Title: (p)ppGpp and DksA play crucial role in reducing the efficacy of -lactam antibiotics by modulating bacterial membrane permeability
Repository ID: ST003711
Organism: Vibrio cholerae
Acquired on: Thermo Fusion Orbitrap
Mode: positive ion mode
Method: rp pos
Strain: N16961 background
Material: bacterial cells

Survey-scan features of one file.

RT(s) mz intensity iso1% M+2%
272 257.6528 1.3e4 - -
272 418.2298 6.6e3 - -
272 128.1071 5.9e3 - -
274 403.2301 1.8e4 - -
274 129.0659 5.2e3 - -
275 830.3393 3.9e4 - -
275 423.6557 2.7e4 - -
275 395.6770 2.5e4 - -
275 768.1227 1.2e4 - -
275 386.1308 8.4e3 - -
275 190.0710 7.5e3 - -
275 394.3471 5.4e3 - -
277 162.9914 4.7e4 - -
277 302.1717 1.4e4 - -
277 332.2796 4.7e3 - -
279 318.2024 4.9e4 - -
279 362.1922 4.7e4 - -
279 260.1605 3.2e4 - -
279 345.2134 1.3e4 - -
279 361.2084 7.6e3 - -
279 227.1642 6.2e3 - -
279 85.0286 5.3e3 - -
279 123.0033 4.4e3 - -
281 290.1711 1.8e4 - -
281 317.1820 1.4e4 - -
281 347.1926 1.3e4 - -
281 286.1762 1.3e4 - -
281 241.9540 7.3e3 - -
281 143.9591 6.2e3 - -
281 173.1537 6.1e3 - -
281 241.2050 5.0e3 - -
281 173.0796 5.0e3 - -
281 160.0969 4.7e3 - -
283 374.1028 6.2e3 - -
283 208.1778 5.6e3 - -
283 193.1207 5.5e3 - -
283 307.1123 5.3e3 - -
284 409.2083 3.8e4 - -
284 203.1642 1.1e4 - -
284 139.0503 5.4e3 - -
284 95.0605 5.1e3 - -
284 134.9587 4.3e3 - -
284 211.1329 4.3e3 - -
286 246.1449 2.9e4 - -
286 311.1601 1.2e4 - -
286 195.1227 1.0e4 - -
286 390.1872 6.2e3 - -
286 165.1386 4.9e3 - -
288 115.0389 2.2e4 - -
288 504.2666 1.4e4 - -
288 316.1869 1.2e4 - -
288 403.2189 1.1e4 - -
288 112.1203 1.0e4 - -
288 563.5551 7.2e3 - -
288 83.0493 4.4e3 - -
290 148.9757 3.9e4 - -
290 537.0991 2.4e4 - -
290 400.1464 2.0e4 - -
290 317.0294 9.0e3 - -
290 175.9853 6.0e3 - -
290 136.0758 5.9e3 - -
290 146.0813 5.8e3 - -
290 145.0860 4.6e3 - -
291 403.1276 4.7e4 - -
291 187.0714 3.5e4 - -
291 271.0327 3.4e4 - -
291 405.1246 9.7e3 - -
291 222.1489 5.9e3 - -
291 213.2213 5.8e3 - -
291 313.2140 4.8e3 - -
293 161.9814 1.5e4 - -
293 278.1347 8.1e3 - -
293 117.9894 5.8e3 - -
293 241.1799 5.6e3 - -
295 217.1046 3.6e4 - -
295 304.1868 2.2e4 - -
295 275.1239 1.1e4 - -
295 165.1274 9.8e3 - -
295 164.9790 7.6e3 - -
295 297.1057 7.4e3 - -
295 237.1852 7.1e3 - -
295 299.1265 6.8e3 - -
295 138.0550 6.0e3 - -
295 225.1478 5.1e3 - -
295 146.9740 4.6e3 - -
297 334.1973 2.2e4 - -
297 233.0591 1.8e4 - -
297 255.1956 6.4e3 - -
297 137.0598 6.1e3 - -
297 442.3012 5.8e3 - -
297 173.9849 5.5e3 - -
299 295.0902 1.4e4 - -
299 212.1212 1.1e4 - -
299 141.0659 7.0e3 - -
299 243.2319 6.0e3 - -
299 85.0285 5.0e3 - -
299 173.1537 4.7e3 - -
299 391.1089 4.2e3 - -
300 247.1289 4.8e4 - -
300 148.9757 3.4e4 - -
